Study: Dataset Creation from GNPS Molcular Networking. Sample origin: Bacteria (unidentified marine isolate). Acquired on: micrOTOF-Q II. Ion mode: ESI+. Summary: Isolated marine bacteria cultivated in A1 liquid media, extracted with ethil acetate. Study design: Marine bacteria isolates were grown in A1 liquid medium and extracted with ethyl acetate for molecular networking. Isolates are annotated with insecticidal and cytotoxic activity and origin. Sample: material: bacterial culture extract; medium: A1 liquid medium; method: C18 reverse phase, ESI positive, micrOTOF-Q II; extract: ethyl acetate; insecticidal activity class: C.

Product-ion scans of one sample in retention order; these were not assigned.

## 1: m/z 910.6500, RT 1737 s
121.0926 999
133.0836 660
149.0997 693
163.1115 612
274.2407 854
292.2235 644
320.2799 403
338.2467 435
368.0826 919
393.1472 580
430.9315 516
519.8575 564
617.4984 854
642.4391 693
652.4515 532
664.4652 483
750.4691 500
778.4490 403

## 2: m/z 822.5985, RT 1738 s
110.9113 458
121.0648 416
134.0880 416
261.2186 749
275.1753 448
291.2282 510
357.8039 458
392.2679 437
423.2979 572
613.4279 760
614.4678 458
670.5723 458
671.4758 999
672.4777 655
765.4642 427
805.5945 853
806.5704 812
816.7699 541

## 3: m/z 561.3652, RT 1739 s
91.0544 470
92.0502 224
107.0484 254
118.0688 216
135.0739 347
281.2977 428
282.2804 808
289.2492 368
291.2269 999
304.1610 207
311.1766 284
338.2469 207
350.8923 216
370.2929 207
413.3101 444
421.2690 245
478.3730 220
559.4167 233

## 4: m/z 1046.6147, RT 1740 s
283.2701 34
307.1756 20
323.2214 26
401.2214 22
448.2417 24
481.2378 21
503.2377 24
563.2327 23
584.1289 23
710.4301 20
714.4854 21
723.4016 23
732.4196 21
738.3566 28
802.4488 57
803.4155 26
1030.6270 73
1046.6146 999

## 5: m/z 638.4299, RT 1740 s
111.0405 30
285.1708 33
345.1831 21
355.2180 22
373.2209 26
380.3317 311
381.3322 78
382.3424 30
389.2294 36
551.3126 148
552.3306 50
618.4455 18
619.4556 24
623.5020 18
635.4694 31
636.5679 658
636.8037 39
638.4290 999

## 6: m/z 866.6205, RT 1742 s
56.0272 440
129.0912 330
135.0796 403
187.1483 339
292.2238 321
311.2758 330
339.2591 440
354.1419 440
392.2814 339
421.1362 321
424.3977 358
426.3290 367
457.2587 541
658.4874 999
717.5023 422
835.7246 367
850.5612 412
851.6004 999

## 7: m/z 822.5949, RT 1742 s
119.0829 95
121.0655 73
261.2363 135
262.2355 65
279.1542 57
305.2477 83
335.2487 61
422.3310 59
423.3049 312
424.2928 61
466.3396 62
523.4739 65
614.4351 224
671.4626 204
672.4705 116
805.5594 100
806.5552 138
822.5961 999

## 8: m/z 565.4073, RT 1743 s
283.1732 279
285.2813 523
286.1970 275
296.3331 292
309.1881 645
318.1946 292
328.2540 292
332.1690 314
353.2176 742
355.2634 999
373.2840 615
391.3219 737
441.2686 288
459.2762 803
485.3002 288
548.3217 392
562.4766 432
563.3619 392

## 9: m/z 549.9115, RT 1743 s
97.0582 149
115.0700 131
117.0853 897
175.1326 157
291.2189 999
292.2108 155
298.3540 139
309.2778 168
313.1851 152
345.2409 152
349.2537 629
367.2482 191
407.2957 275
427.3215 215
437.3357 134
465.3297 176
482.3813 139
547.4583 349

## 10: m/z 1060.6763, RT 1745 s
91.0456 32
119.0835 16
121.0576 42
163.0750 51
291.2354 85
292.2372 31
389.0818 18
447.3919 16
513.1969 17
525.0951 16
593.4088 18
631.4066 26
635.4122 17
813.4646 16
889.0623 18
929.5778 25
1058.6370 25
1060.6643 999

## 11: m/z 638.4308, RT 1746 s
125.0513 15
285.1706 27
293.2220 15
345.1862 15
373.2159 23
380.3275 158
381.3375 55
384.1799 24
484.3542 19
551.3133 100
552.3278 32
553.3094 20
565.3405 15
618.4511 20
635.4607 28
636.5650 412
636.9054 15
638.4280 999

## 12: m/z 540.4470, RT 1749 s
105.0691 246
119.0823 272
121.0654 281
261.2126 158
273.2491 421
291.2361 420
292.0496 552
305.2448 999
309.1920 158
311.1841 869
331.2729 279
335.2514 229
426.1167 319
451.3361 223
523.4189 317
527.3908 761
537.5727 283
538.5884 920

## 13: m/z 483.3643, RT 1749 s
91.0499 341
103.0477 179
105.0700 233
107.0669 258
119.0722 109
121.0621 301
133.0646 142
135.0772 241
267.1659 240
283.1672 191
284.1744 98
291.2314 999
325.1964 221
335.2493 854
343.2122 650
465.3765 172
469.3516 423
481.3073 149

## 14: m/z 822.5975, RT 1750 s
117.0621 63
121.0575 92
133.0966 41
291.2307 120
299.1714 51
335.2483 44
423.3033 133
424.3081 58
487.2620 40
613.4224 160
614.4340 161
615.4241 60
616.4302 40
672.4666 47
805.5605 83
806.5598 118
807.5760 64
822.5923 999

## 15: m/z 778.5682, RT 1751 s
121.0691 33
131.0754 34
133.0900 30
261.2253 32
291.2297 41
305.2418 34
317.2455 27
347.2520 27
349.2718 32
443.2589 42
569.4026 108
570.4108 87
571.4238 28
587.4079 27
627.4521 58
761.5483 93
762.5344 77
778.5615 999

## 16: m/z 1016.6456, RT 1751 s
117.0789 26
119.0905 13
133.0819 38
149.1022 14
163.0724 47
291.2363 26
292.2303 21
391.2531 15
603.5278 17
682.4407 15
708.4421 13
728.4037 14
772.4373 16
884.5502 15
903.5418 22
904.5247 18
905.5466 13
1016.6379 999

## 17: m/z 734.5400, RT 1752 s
99.0398 36
117.0827 39
121.0634 41
291.2263 90
305.2424 46
525.3785 204
526.3815 87
543.3819 50
583.4200 88
584.4116 62
599.3680 43
717.5041 112
718.5059 82
719.5112 43
731.6259 32
732.5436 90
732.8173 45
734.5370 999

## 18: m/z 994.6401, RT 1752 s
310.2087 109
311.2056 82
324.1997 72
328.1994 264
329.2046 105
338.2121 71
342.2237 93
395.2597 68
423.2804 109
424.2738 55
441.2768 238
442.2801 78
525.2676 45
672.4163 57
685.4458 140
686.4354 98
978.6368 49
994.6378 999

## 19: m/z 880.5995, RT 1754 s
115.0731 999
116.0911 765
117.0863 500
153.8518 484
277.2056 500
291.2251 671
296.1030 687
331.8054 500
424.3321 624
461.3545 453
467.3142 562
469.3737 609
480.3545 796
499.0501 531
684.3454 468
764.5620 500
864.5340 531
865.5247 453

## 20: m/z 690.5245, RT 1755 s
99.0423 252
105.0700 252
135.1216 271
269.1799 332
329.2196 284
331.2586 329
355.2052 664
400.3805 259
481.3429 769
483.3546 348
499.3399 262
510.4109 278
539.3956 367
551.4843 999
552.4946 373
557.4229 281
673.4761 843
688.5024 833

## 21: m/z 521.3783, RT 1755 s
111.0464 155
133.0805 323
270.0699 920
271.0791 137
285.2797 207
288.0800 999
309.1820 227
312.1310 128
327.1946 178
329.3089 164
330.1235 324
344.0785 166
374.1920 139
385.1720 126
404.1276 312
405.1732 130
503.3241 182
519.3368 242

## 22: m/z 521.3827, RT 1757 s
117.0852 216
121.0998 115
133.0813 354
270.0749 592
285.2851 168
288.0867 999
300.0661 95
312.1225 98
327.2086 121
330.1231 139
344.0773 102
385.1698 95
386.1132 148
405.1346 190
479.3521 99
503.2959 144
518.3632 99
519.3249 303

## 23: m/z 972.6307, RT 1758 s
91.0482 129
92.0483 44
117.0704 98
119.0903 50
121.0591 101
163.0730 70
291.2295 134
404.1957 44
416.2674 61
431.9072 43
447.3182 44
450.3126 60
464.3834 44
493.1017 42
575.4052 41
837.5183 50
968.5848 53
972.6163 999

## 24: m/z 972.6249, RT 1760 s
89.0553 26
91.0517 50
112.1436 32
119.0931 33
163.0717 115
291.2245 69
292.2267 26
295.1473 47
301.7386 30
355.1654 27
386.2579 25
465.3250 28
502.1607 25
610.4761 25
640.4806 27
703.3094 31
956.5953 27
972.6163 999

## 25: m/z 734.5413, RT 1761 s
119.0745 22
121.0625 31
261.2155 35
291.2254 82
305.2487 23
349.2771 20
399.2356 63
443.2582 24
467.3305 17
525.3748 130
526.3843 36
583.4177 92
584.4222 29
717.5089 124
718.5092 74
719.4999 26
732.5054 19
734.5361 999

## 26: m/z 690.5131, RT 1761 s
99.0409 67
287.2241 82
291.2393 65
305.2427 116
331.2621 88
337.1970 84
355.2077 66
357.1372 64
399.2310 67
481.3543 215
510.4177 180
511.4174 97
539.3884 182
551.4977 93
673.4896 268
674.4869 143
688.4834 72
690.5074 999

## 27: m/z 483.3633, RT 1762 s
103.0509 154
105.0652 242
107.0833 112
117.0678 158
121.0642 301
273.2211 107
283.1603 154
287.2351 277
291.2272 408
305.2587 162
335.2585 194
343.2083 175
357.1309 119
423.3117 167
469.3416 212
480.5474 713
481.3023 359
481.5549 999

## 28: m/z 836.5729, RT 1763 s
89.0514 81
115.0755 999
116.0740 87
117.0881 120
270.0187 64
282.0739 89
293.1448 78
365.2563 66
383.2091 64
411.3399 67
431.2595 97
462.2402 80
508.1259 73
607.4393 67
639.3495 66
755.4075 66
759.3882 83
822.5087 83

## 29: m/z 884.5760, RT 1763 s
91.0509 533
92.0560 522
103.0589 477
107.0797 500
120.0817 644
242.1433 511
277.1811 477
308.0759 488
336.2070 411
385.1139 389
385.9764 999
411.3676 488
430.0503 389
439.2561 444
463.3069 466
569.5699 611
594.2564 400
595.2631 400

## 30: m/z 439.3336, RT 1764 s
91.0482 192
101.0525 76
103.0470 104
105.0650 115
107.0509 111
121.0559 217
259.1163 71
287.2466 84
291.2202 404
299.1991 125
324.0803 317
325.0736 93
357.1445 631
398.1691 81
399.1789 144
405.3110 87
421.3686 146
437.3086 999

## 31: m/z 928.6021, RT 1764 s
91.0402 814
103.0670 851
118.0830 666
129.0806 759
163.0787 999
164.0867 777
278.0728 759
291.2527 814
327.2000 647
391.2561 684
412.3219 796
437.2793 980
502.3649 870
669.5262 721
683.4205 721
733.4844 870
837.5870 703
913.5501 684

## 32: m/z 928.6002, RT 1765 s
93.0523 471
119.0881 461
163.0935 509
164.0796 519
273.2152 557
291.2382 999
292.0069 413
336.2476 442
357.1349 874
402.1645 471
415.2651 528
423.3282 461
434.6908 528
532.0274 480
601.5327 461
619.3845 442
720.9259 605
895.6307 461

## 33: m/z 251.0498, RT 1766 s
95.0463 351
109.9070 161
114.0116 214
152.0554 833
153.0608 541
155.0530 268
156.9920 95
251.0500 999

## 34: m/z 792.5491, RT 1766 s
115.0730 353
116.0706 25
156.1334 23
291.2359 22
311.8802 19
339.2848 35
471.3835 19
553.5103 20
577.5095 19
603.5239 238
604.5279 290
605.5523 42
612.5314 26
679.2940 19
757.5537 20
775.5006 20
778.4598 21
792.5457 999

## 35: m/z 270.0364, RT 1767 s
91.0478 999
128.0570 457
133.1030 657
151.8714 200
152.0298 599
152.8893 185

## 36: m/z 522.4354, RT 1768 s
130.1568 182
145.1209 999
270.0708 940
271.0697 117
288.0854 796
289.0815 103
289.2252 99
300.0931 135
312.1296 123
330.1287 286
344.0723 146
345.0706 156
385.1732 95
404.1261 328
446.1815 103
483.3383 209
520.1765 981
520.3558 94

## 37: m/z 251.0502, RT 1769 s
95.0453 861
105.0662 308
107.0829 170
112.0944 106
113.0252 435
114.1407 329
122.9634 74
130.0462 414
131.0371 266
133.0097 298
139.0688 542
152.0608 999

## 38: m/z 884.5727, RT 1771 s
91.0495 662
121.0623 999
291.2310 842
292.2372 806
339.1649 710
412.4494 578
496.3196 505
497.3160 541
531.3906 590
560.2943 602
577.3556 493
577.4697 530
611.4006 493
640.3894 698
751.2462 554
819.4569 493
831.5810 541
868.5864 481

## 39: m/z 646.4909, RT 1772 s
99.0408 137
121.0637 113
261.2133 90
269.1715 126
291.2282 200
305.2544 141
311.1794 320
349.2755 371
355.2085 227
380.3198 105
437.3228 222
495.3682 401
496.3697 187
509.4396 88
571.4167 88
629.4567 708
630.4477 258
646.4824 999

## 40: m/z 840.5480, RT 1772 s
91.0506 336
163.0757 199
284.2131 124
291.2275 164
320.0424 122
343.8324 124
357.1432 249
423.3133 293
424.2908 219
523.4568 261
534.8344 134
653.6614 152
663.6077 142
680.6146 462
681.6497 142
742.5367 122
806.5096 112
840.5477 999

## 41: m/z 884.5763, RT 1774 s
91.0498 459
103.0514 308
121.0540 283
148.0826 314
163.0709 722
291.2335 999
295.1973 245
380.0979 308
395.3374 302
423.3097 502
437.1657 245
496.3489 264
507.4186 302
604.3260 302
615.4266 484
616.4116 327
750.4690 264
812.6658 264

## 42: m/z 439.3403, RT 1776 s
107.1113 111
132.0905 80
135.0821 152
141.1068 66
251.0334 179
252.0485 135
261.2099 117
270.0383 69
273.2528 77
281.1932 66
291.2249 277
299.1869 160
305.2466 212
324.0779 346
357.1453 474
423.3498 68
434.5133 68
437.3104 999

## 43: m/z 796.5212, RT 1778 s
91.0506 21
105.0653 23
119.0899 24
121.0635 24
163.0801 65
251.0441 286
252.0502 56
291.2468 68
295.1479 35
335.2591 23
391.2005 723
392.2109 158
409.3175 50
613.7911 23
615.4284 22
745.5147 21
780.4762 21
796.5207 999

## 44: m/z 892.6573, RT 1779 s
117.0863 816
135.0780 897
291.2472 714
313.2889 999
320.0944 632
328.9899 571
358.1478 652
360.3170 652
396.2190 877
409.4400 693
431.2899 795
501.1527 897
505.3275 673
505.4284 632
561.4075 591
732.5305 612
765.8109 714
878.5312 816

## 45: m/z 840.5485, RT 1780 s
91.0468 80
95.0785 18
117.0647 43
118.0675 17
119.0790 34
121.0653 25
147.0720 25
148.0860 17
163.0729 126
291.2296 51
423.3180 21
453.2962 21
680.6183 35
681.6100 17
824.5279 60
825.5248 31
836.8773 18
840.5438 999

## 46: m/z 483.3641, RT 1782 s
105.0806 124
107.0434 271
107.1017 112
119.0920 133
121.0679 301
141.1169 114
283.1783 240
289.3152 116
291.2280 880
315.1836 133
335.2517 172
357.1360 216
439.3356 131
448.3636 167
465.3675 196
480.5488 999
481.3268 395
481.5580 369

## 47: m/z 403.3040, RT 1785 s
100.0689 422
105.0929 439
107.1120 422
113.1107 439
115.0466 491
121.0234 379
130.0398 456
130.1463 396
157.1411 422
171.1419 758
251.2234 405
270.0364 999
272.0729 370
273.0863 474
279.2208 370
296.2296 431
297.1907 448
401.3179 534

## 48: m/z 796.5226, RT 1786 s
91.0494 61
117.0672 24
119.0815 16
121.0707 19
163.0760 76
164.0766 16
251.0479 51
291.2289 14
292.2262 12
295.1584 11
335.2567 17
389.2668 12
391.1998 184
392.2057 17
409.3163 11
779.4763 19
780.5087 16
796.5179 999

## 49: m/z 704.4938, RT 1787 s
115.0731 440
116.0757 32
121.0649 17
291.2297 24
316.1103 35
317.2538 9
335.2529 12
687.4600 12
702.5290 9
704.4890 999

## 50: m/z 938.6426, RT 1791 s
107.9612 130
129.0886 999
130.0966 451
204.8791 111
423.2885 220
440.2973 124
488.0771 127
509.3329 114
539.2302 133
542.1711 232
551.3745 124
553.3809 319
630.4803 133
642.4758 148
694.2743 148
802.4373 127
882.7132 124
924.5902 139

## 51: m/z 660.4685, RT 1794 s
115.0739 378
116.0798 20
129.0909 17
270.0296 15
291.2228 16
335.2482 14
459.2749 16
498.4131 9
517.3000 9
643.4531 9
658.4941 17
660.4641 999

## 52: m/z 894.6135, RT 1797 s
101.0553 187
102.0620 241
129.0884 999
135.1429 221
291.2163 340
292.2296 221
313.2540 256
357.1402 207
360.1810 212
373.1143 197
407.3020 202
445.2086 192
467.3562 207
471.2806 202
481.3084 217
542.1597 246
553.5170 246
759.6904 217

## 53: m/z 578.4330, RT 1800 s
106.0608 238
117.0872 999
262.2022 449
285.2474 243
291.2088 878
292.2268 254
315.2147 264
349.2493 280
361.1445 243
371.2309 375
396.2265 222
407.2890 967
465.3396 243
466.3435 227
481.3760 349
543.3180 380
562.4388 396
576.5506 407

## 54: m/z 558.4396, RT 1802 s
107.0768 187
119.0789 190
135.0798 173
267.1536 368
291.2302 597
301.2435 321
303.2215 165
305.2473 617
306.2474 417
311.1743 170
325.1979 814
345.2884 165
349.2636 728
407.3135 207
541.4056 999
542.4106 264
543.4049 195
556.5359 242

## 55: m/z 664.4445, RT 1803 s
91.0492 41
105.0642 16
107.0507 15
115.0740 49
118.0710 12
119.0851 15
121.0765 28
163.0745 58
164.0721 13
291.2259 23
292.2394 11
295.1516 32
360.2132 16
521.3047 11
647.4522 12
661.4698 73
662.4656 51
664.4373 999

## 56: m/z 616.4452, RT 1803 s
111.1079 12
115.0741 448
117.0996 13
288.9926 13
291.2291 42
301.1933 13
317.2490 17
335.2592 33
355.2047 16
356.0675 16
415.2606 23
415.3597 19
455.3149 13
485.3162 13
529.3618 14
599.4016 18
614.4742 18
616.4398 999

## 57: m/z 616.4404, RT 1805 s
91.0451 14
107.0537 13
115.0740 615
116.0772 26
121.0683 24
130.0916 12
291.2355 46
335.2503 39
415.2574 21
438.3873 18
599.3998 20
600.4209 12
616.4381 999

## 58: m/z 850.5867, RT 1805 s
110.0651 81
129.0925 999
248.2062 111
291.2468 106
341.3244 96
400.3490 74
417.2975 67
440.2689 65
455.2305 72
512.3605 134
535.4479 65
692.8866 72
760.5784 67
834.4770 64
834.6322 65
835.5399 81
836.6227 69
850.5769 883

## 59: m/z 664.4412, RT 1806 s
91.0463 21
107.0868 11
115.0680 20
117.0668 16
119.0801 19
121.0684 18
163.0769 82
291.2373 34
295.1562 25
311.3081 12
341.3308 15
383.2025 17
423.2833 10
521.2540 19
647.3967 21
661.4667 35
662.4579 49
664.4368 999

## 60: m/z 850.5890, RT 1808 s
115.0751 107
121.0604 54
122.0807 87
129.0898 999
130.0900 209
135.0728 40
157.1052 49
165.1545 47
178.2212 39
291.2304 73
292.2584 53
297.2750 41
349.2056 42
499.2620 42
692.5161 38
834.5550 91
846.9767 40
850.5862 856

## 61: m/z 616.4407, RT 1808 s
91.0516 13
107.0573 12
115.0736 595
116.0772 43
129.0869 30
291.2291 58
292.2411 13
335.2574 27
358.0616 12
415.2486 19
599.4096 13
616.4372 999

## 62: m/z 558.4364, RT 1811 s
91.0508 139
119.0750 141
121.0616 181
261.2205 208
267.1604 181
281.1732 139
291.2267 384
301.2498 269
305.2481 472
306.2499 157
319.2591 144
325.1985 390
349.2704 821
350.2689 207
465.3488 151
541.4046 999
542.4166 405
558.4337 292

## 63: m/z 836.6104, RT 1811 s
111.1146 63
121.0602 133
135.0744 57
291.2262 155
292.2265 75
305.2393 90
335.2504 70
381.2319 70
444.2686 66
569.3948 196
570.3996 210
571.4103 68
572.4182 83
616.4119 69
627.4385 118
628.4482 118
820.5832 311
836.6017 999

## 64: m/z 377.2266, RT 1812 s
98.0950 266
100.0682 316
101.0961 120
105.0288 728
107.0735 377
109.0901 135
110.1000 236
116.0630 196
135.1216 186
156.1375 999
251.1045 191
265.1942 216
279.0622 276
283.2415 151
299.2283 191
331.2755 141
341.2516 196
344.1511 201

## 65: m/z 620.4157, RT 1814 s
91.0500 81
92.0503 26
115.0713 60
117.0618 31
119.0823 27
121.0607 22
133.0780 22
163.0772 108
291.2290 105
295.1488 22
296.1656 23
335.2589 40
455.3324 25
477.2508 49
617.4443 105
618.4534 70
618.6813 22
620.4156 999

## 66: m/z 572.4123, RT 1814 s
115.0735 999
116.0834 24
121.0636 57
129.0891 24
163.0798 27
291.2298 67
292.2381 28
335.2691 26
371.2319 31
429.2440 33
555.4005 21
570.4608 24
572.4131 924

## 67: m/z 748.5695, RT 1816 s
121.0584 238
261.2262 194
291.2193 205
292.2249 172
293.1766 169
305.2487 346
331.2512 279
335.2585 268
399.2270 274
481.3383 407
539.4028 944
540.3983 293
598.4335 177
655.4608 241
731.5253 999
732.5271 481
745.5439 183
746.5311 277

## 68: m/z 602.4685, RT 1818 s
119.0544 113
121.0643 151
133.0845 194
267.1588 280
287.2361 207
291.2284 431
305.2484 356
311.1814 457
325.1996 606
331.2633 180
335.2545 703
336.2597 203
345.2752 126
393.2987 183
451.3425 322
452.3420 119
585.4335 999
586.4385 440

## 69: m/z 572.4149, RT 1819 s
101.0552 25
103.0486 25
105.0671 25
115.0727 999
116.0770 46
117.0682 40
121.0618 35
129.0941 25
133.0832 23
291.2357 135
311.1918 21
335.2531 34
371.2198 36
429.2497 40
437.3260 29
570.5804 38
572.4106 861

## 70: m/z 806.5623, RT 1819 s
95.0445 11
122.0965 17
129.0884 345
130.0872 56
133.0845 15
247.1921 12
248.2286 12
291.2425 12
307.1697 14
327.7570 15
365.3214 13
379.2305 19
395.3579 12
443.3669 12
555.3893 11
771.6346 15
800.0114 13
806.5588 999

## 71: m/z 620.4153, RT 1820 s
91.0490 140
92.0554 13
117.0693 24
119.0815 25
121.0629 32
163.0759 153
164.0785 15
291.2291 79
292.2360 13
295.1482 38
335.2556 35
359.2090 23
477.2435 45
478.2459 10
485.3405 22
495.2440 10
603.3859 29
620.4122 999

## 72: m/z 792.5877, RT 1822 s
121.0637 55
261.2178 32
291.2228 104
305.2396 38
331.2515 28
333.2282 30
399.2372 95
457.2830 25
525.3729 220
526.3841 95
527.3835 25
583.4097 116
584.4193 54
603.5258 96
604.5424 58
775.5491 132
776.5591 94
792.5780 999

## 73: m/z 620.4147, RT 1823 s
91.0493 145
92.0532 11
117.0689 33
118.0729 10
119.0806 26
121.0627 50
163.0760 317
164.0790 30
291.2276 78
292.2312 23
295.1541 43
335.2550 29
359.2014 14
477.2454 49
478.2482 20
485.3434 24
603.3852 28
620.4127 999

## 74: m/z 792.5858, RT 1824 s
121.0644 22
261.2203 22
291.2285 126
292.2315 33
331.2563 28
399.2309 52
400.2380 30
525.3760 177
526.3875 116
527.3793 32
583.4127 74
584.4164 64
603.5349 57
604.5385 53
775.5521 61
776.5535 91
777.5643 23
792.5769 999
